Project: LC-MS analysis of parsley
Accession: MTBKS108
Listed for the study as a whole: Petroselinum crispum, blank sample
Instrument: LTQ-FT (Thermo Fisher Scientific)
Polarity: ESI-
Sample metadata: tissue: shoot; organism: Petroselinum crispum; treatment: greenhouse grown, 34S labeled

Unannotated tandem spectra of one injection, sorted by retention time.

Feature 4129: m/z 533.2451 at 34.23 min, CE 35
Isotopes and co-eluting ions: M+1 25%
high: [487.338]

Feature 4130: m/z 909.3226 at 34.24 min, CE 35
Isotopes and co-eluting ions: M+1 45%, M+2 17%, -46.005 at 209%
high: [609.238 / 777.201]
mid: [477.219 / 484.132 / 577.178 / 738.585 / 747.703 / 776.339]
low: [346.068 / 389.848 / 476.006 / 479.429 / 495.179 / 819.090 / 894.184]

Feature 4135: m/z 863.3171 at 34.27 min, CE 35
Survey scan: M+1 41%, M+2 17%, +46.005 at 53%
high: [819.297 / 826.537]
mid: [756.821 / 810.039 / 832.575 / 841.159]
low: [425.987 / 457.462 / 470.371 / 487.336 / 550.133 / 606.038 / 701.179 / 792.654 / 800.406 / 809.162 / 833.632 / 845.396]

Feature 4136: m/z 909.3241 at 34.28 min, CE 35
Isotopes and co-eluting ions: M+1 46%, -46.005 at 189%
high: [484.544 / 495.371]
mid: [477.149 / 485.312 / 567.203 / 587.496 / 669.139 / 714.532 / 775.195 / 777.216 / 778.144 / 819.324 / 847.237 / 879.404 / 892.484]
low: [591.144]

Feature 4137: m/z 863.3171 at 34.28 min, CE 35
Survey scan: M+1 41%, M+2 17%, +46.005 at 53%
high: [502.224 / 551.643 / 759.605 / 782.988 / 833.232 / 841.987]
mid: [375.948 / 387.244 / 410.148 / 432.376 / 499.292 / 553.417 / 688.435 / 778.488 / 806.194 / 820.322 / 828.647]

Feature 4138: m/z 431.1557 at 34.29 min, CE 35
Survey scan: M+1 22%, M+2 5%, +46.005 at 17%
high: [148.896 / 300.171]
mid: [130.938 / 149.926 / 191.009 / 299.147 / 301.211]
low: [131.980 / 143.050 / 144.046 / 151.023 / 160.853 / 178.966 / 179.949 / 192.044 / 233.107 / 251.021 / 251.988]

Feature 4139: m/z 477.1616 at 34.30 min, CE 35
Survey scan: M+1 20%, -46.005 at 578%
high: [432.266]
mid: [308.108 / 419.361 / 434.168 / 459.901]
low: [316.015 / 317.358 / 363.387 / 389.135 / 391.146 / 394.380 / 401.318 / 404.217 / 418.141 / 431.211 / 446.201 / 461.427 / 463.345]

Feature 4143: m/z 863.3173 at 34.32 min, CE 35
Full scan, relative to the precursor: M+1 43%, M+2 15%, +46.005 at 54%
high: [431.156 / 819.112 / 845.376 / 848.135]
mid: [330.133 / 356.905 / 497.411 / 677.373 / 687.024 / 701.009 / 716.373 / 719.438 / 767.590 / 815.078]
low: [430.272 / 441.193 / 549.180 / 647.856]

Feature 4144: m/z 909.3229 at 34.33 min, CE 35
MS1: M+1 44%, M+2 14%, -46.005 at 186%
high: [477.371 / 608.375 / 777.184]
mid: [447.273 / 478.416 / 484.463 / 601.200 / 775.088 / 847.379 / 892.703]
low: [363.354 / 569.496]

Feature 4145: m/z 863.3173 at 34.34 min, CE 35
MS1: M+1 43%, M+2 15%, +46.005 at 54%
high: [431.843 / 702.239 / 820.376]
mid: [376.185 / 540.351 / 596.347 / 674.227 / 688.475 / 754.288 / 802.370 / 834.547 / 841.935 / 845.484]
low: [430.978 / 466.304 / 626.380 / 648.211 / 681.357]

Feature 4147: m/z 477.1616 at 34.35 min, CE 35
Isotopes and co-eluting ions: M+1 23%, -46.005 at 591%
high: [346.366 / 358.226 / 419.356 / 432.270 / 460.121]
mid: [152.979 / 165.070 / 182.926 / 272.059 / 311.276 / 315.129 / 339.148 / 345.332 / 349.328 / 430.275 / 431.214 / 434.283 / 449.741]

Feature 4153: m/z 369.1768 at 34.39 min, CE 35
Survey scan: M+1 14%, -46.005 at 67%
high: [281.171 / 309.371 / 323.218 / 325.021 / 351.121]
mid: [206.852 / 267.277]
low: [160.957 / 172.104 / 175.169 / 191.175 / 208.020 / 221.996 / 223.971 / 234.053 / 341.188]

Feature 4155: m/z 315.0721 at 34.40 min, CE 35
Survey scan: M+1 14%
high: [152.975]
low: [108.969 / 135.041]

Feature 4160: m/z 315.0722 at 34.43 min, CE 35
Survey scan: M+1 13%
high: [152.957]
low: [108.933 / 134.976]

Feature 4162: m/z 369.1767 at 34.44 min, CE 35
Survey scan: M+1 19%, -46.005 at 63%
high: [281.255 / 323.154 / 325.213 / 340.881]
mid: [119.127 / 195.081 / 221.045 / 236.174 / 296.778]
low: [267.173 / 283.042]

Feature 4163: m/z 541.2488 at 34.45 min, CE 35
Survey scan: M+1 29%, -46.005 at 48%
high: [495.329]
low: [325.201 / 379.136 / 481.284 / 497.281 / 523.352]

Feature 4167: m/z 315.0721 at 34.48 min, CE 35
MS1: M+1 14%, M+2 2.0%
high: [152.956]
low: [135.016]

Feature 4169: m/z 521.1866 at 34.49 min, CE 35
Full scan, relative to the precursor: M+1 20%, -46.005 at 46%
high: [461.232 / 503.334]
mid: [173.059 / 175.044 / 403.314 / 405.184 / 475.233 / 476.669 / 477.377 / 485.174]
low: [157.066 / 179.000 / 193.095 / 345.254 / 411.017 / 435.349 / 463.247 / 502.668]

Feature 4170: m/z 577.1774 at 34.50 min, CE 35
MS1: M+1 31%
high: [559.170]
mid: [269.114 / 383.207 / 401.204 / 517.266]
low: [365.047 / 445.180 / 459.192 / 515.254 / 533.276 / 541.217]

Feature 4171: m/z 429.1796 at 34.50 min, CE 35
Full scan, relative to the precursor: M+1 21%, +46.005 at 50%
high: [411.271]
mid: [369.220 / 383.326]
low: [170.845 / 225.075 / 226.836 / 235.003 / 245.075 / 257.001 / 266.073 / 267.060 / 325.168 / 339.192 / 353.203 / 367.316 / 370.932 / 396.949 / 398.318]

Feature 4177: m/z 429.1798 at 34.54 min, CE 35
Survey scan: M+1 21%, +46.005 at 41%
high: [411.274]
mid: [225.135 / 267.140]
low: [205.138 / 256.984 / 266.115 / 279.208 / 293.185 / 295.144 / 305.220 / 329.398 / 340.287 / 357.274 / 369.218 / 381.140 / 383.025 / 385.305 / 395.358]

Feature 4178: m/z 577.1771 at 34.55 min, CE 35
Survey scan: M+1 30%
high: [559.197]
mid: [383.169 / 401.254 / 517.262]
low: [269.125 / 445.313 / 459.261 / 515.237 / 533.265 / 541.300]

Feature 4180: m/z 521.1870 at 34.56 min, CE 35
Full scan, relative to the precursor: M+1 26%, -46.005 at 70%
high: [461.357 / 503.211]
mid: [172.883 / 175.044 / 403.319 / 411.189 / 477.222 / 502.574]
low: [156.984 / 215.157 / 235.016 / 317.388 / 337.256 / 389.304 / 405.250 / 460.658 / 463.152 / 485.292]

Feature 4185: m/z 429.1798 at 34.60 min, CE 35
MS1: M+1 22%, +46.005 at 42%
high: [411.239]
mid: [225.087 / 267.138 / 369.252 / 383.197]
low: [138.016 / 202.994 / 249.260 / 256.891 / 266.234 / 294.179 / 297.023 / 338.897 / 385.222 / 392.926 / 399.240]

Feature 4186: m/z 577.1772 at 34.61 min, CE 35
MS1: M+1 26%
high: [559.268]
mid: [383.270 / 401.292 / 517.316]
low: [269.143 / 445.289 / 515.249 / 533.312 / 541.310 / 558.300]

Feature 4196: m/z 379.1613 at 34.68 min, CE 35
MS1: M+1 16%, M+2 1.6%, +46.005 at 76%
high: [247.143]
mid: [161.014]
low: [159.016 / 292.975 / 361.139]

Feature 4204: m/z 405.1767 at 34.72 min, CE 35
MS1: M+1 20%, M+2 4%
high: [345.096]
mid: [363.137]
low: [161.017 / 221.017 / 267.057]

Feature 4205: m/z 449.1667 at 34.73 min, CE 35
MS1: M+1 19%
high: [405.236]
mid: [403.174]
low: [259.224 / 269.142 / 287.071 / 379.134 / 431.405]

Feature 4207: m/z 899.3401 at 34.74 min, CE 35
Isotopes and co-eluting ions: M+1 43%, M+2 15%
high: [405.208 / 448.955]
mid: [345.079]
low: [363.096]

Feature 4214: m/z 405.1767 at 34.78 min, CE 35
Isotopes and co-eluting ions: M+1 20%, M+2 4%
high: [345.194]
mid: [363.128]
low: [160.967 / 267.029]

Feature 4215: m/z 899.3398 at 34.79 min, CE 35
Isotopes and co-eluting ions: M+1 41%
high: [405.115 / 449.022]
low: [266.850 / 345.207 / 363.071]

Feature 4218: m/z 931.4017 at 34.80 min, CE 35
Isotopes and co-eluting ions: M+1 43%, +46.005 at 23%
high: [768.950 / 845.381 / 887.668 / 913.224]
mid: [895.556]

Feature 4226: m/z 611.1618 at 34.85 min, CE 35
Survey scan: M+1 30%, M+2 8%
high: [371.223 / 491.060]
mid: [401.214 / 431.221 / 473.128 / 593.131]
low: [209.103 / 239.095 / 269.113 / 329.206 / 449.269 / 503.197 / 521.214 / 575.262]

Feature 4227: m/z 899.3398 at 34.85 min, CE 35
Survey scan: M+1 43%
high: [405.111]
mid: [345.203 / 448.885]
low: [363.277]

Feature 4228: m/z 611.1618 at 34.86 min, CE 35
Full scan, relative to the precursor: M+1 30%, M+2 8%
high: [402.164 / 492.157]
mid: [371.197 / 372.089 / 401.095 / 432.168 / 474.274 / 491.277 / 522.228 / 594.116]
low: [209.076 / 210.124 / 431.111 / 449.294 / 450.162 / 473.339 / 504.194 / 521.021]

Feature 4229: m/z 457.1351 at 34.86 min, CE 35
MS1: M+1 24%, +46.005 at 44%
high: [163.047]
low: [205.109 / 325.145]

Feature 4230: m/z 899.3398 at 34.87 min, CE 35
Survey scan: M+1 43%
high: [406.289 / 450.019]
mid: [345.096 / 346.212 / 363.301 / 449.107]
low: [558.326 / 633.088 / 682.382 / 703.775 / 737.547 / 741.352 / 761.421 / 767.498 / 814.290 / 870.525 / 878.552 / 882.372]

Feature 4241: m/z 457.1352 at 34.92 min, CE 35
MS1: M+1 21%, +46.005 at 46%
high: [162.991]
low: [205.057 / 325.149]

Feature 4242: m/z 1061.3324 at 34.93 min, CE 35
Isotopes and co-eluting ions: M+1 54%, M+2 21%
high: [395.177 / 493.991 / 851.285 / 1002.706]
mid: [580.160 / 1002.034]

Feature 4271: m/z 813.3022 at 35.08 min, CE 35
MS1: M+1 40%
high: [444.685 / 445.285 / 675.645 / 765.310 / 795.548]
mid: [347.917 / 391.134 / 394.896 / 498.012 / 498.969 / 502.928 / 565.347 / 619.172 / 692.911 / 741.117 / 753.187 / 769.135]
low: [796.423]

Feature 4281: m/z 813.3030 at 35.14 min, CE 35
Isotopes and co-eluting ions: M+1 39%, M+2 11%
high: [326.129 / 328.902 / 539.317 / 637.323 / 647.414 / 651.352 / 723.177 / 769.553]
mid: [289.136 / 545.396 / 567.324 / 569.141]

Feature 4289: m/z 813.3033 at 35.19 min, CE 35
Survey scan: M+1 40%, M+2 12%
high: [557.553 / 738.703 / 751.190]
mid: [339.139 / 447.251 / 548.406 / 593.281 / 637.185 / 651.350 / 667.491 / 733.074 / 763.371 / 765.432 / 795.618]
low: [697.248]

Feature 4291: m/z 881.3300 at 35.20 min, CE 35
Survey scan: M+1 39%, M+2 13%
high: [445.216]
mid: [859.699]
low: [377.195 / 657.138 / 837.187 / 860.818]

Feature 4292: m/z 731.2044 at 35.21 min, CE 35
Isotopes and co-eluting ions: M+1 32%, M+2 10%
high: [403.670 / 493.275 / 555.339 / 639.422 / 685.322 / 712.854]
mid: [397.186]

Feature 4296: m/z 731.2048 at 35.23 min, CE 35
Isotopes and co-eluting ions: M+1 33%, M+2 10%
high: [407.324 / 555.328 / 609.145 / 695.525]
mid: [445.297 / 553.453 / 712.973]

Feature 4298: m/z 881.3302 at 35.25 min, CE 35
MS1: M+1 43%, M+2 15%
high: [445.322]
mid: [859.289]
low: [608.163 / 611.641 / 643.207 / 705.993 / 836.613]

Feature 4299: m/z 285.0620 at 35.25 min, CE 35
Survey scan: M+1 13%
high: [152.963]
mid: [152.052]
low: [107.929 / 109.049 / 151.158 / 163.100 / 165.026 / 225.082]

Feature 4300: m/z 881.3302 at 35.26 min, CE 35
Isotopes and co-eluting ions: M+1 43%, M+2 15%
high: [445.442 / 446.291 / 513.912 / 864.593]
mid: [558.442 / 561.990 / 575.087 / 612.167 / 728.119 / 748.290 / 796.144 / 828.321 / 865.499]
low: [759.374]

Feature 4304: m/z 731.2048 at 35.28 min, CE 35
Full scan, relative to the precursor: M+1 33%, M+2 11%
high: [397.335 / 445.197 / 481.320 / 639.471 / 687.169 / 701.256 / 711.617]
mid: [389.469 / 399.201 / 437.907 / 463.039 / 554.993 / 583.242 / 609.457 / 633.428 / 643.520 / 653.004 / 695.247]

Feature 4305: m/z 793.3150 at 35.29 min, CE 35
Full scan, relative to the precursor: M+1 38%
high: [325.048 / 595.452 / 775.305]
mid: [415.410 / 505.295 / 523.398 / 617.383 / 707.283]
low: [517.214 / 659.203 / 703.379 / 773.287]

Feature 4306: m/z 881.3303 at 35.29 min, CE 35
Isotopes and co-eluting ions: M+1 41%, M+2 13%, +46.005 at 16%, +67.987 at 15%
high: [445.265]
low: [416.270 / 532.049 / 551.356 / 619.391 / 649.536 / 683.765 / 719.439 / 794.972 / 821.265 / 837.402]

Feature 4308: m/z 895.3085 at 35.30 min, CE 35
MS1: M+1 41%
high: [445.269]
mid: [405.163 / 446.329 / 447.213]
low: [361.193 / 363.221 / 448.198 / 449.264 / 456.389 / 719.321]

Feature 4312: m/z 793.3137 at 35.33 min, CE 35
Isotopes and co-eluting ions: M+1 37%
high: [445.165 / 507.215 / 775.354]
mid: [413.250 / 414.147 / 523.366 / 535.715 / 595.049 / 669.952 / 707.571 / 733.484 / 747.013 / 749.044 / 756.618]
low: [285.018 / 601.394 / 615.407 / 701.010]

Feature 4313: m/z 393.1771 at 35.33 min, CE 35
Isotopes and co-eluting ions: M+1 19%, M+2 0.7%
high: [179.000 / 346.979]
mid: [374.978]
low: [143.189 / 266.979 / 277.226 / 348.951]

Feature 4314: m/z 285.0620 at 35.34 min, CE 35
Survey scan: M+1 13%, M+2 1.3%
high: [152.989]
mid: [152.002]
low: [108.031 / 108.978 / 151.039 / 163.075 / 165.009 / 225.100]

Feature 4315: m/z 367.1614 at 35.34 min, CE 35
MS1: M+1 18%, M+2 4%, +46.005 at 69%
high: [235.151]
low: [161.013]

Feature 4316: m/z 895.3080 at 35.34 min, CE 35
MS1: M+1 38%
high: [445.170]
mid: [405.182]
low: [446.325 / 447.276 / 448.237 / 449.125 / 636.642]

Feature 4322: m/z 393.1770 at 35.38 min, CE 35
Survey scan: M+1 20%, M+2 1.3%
high: [178.914 / 347.234]
low: [119.058 / 131.002 / 142.979 / 160.973]

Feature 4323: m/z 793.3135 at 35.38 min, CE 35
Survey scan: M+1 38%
high: [285.128 / 507.224 / 617.198 / 707.098 / 748.893 / 771.348]
mid: [463.471 / 491.988 / 502.419 / 544.383 / 548.941 / 638.275 / 644.287 / 665.410 / 673.092 / 763.190 / 773.546 / 783.928]

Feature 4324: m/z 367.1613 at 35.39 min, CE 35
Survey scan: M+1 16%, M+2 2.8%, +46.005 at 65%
high: [235.132]
low: [161.000]
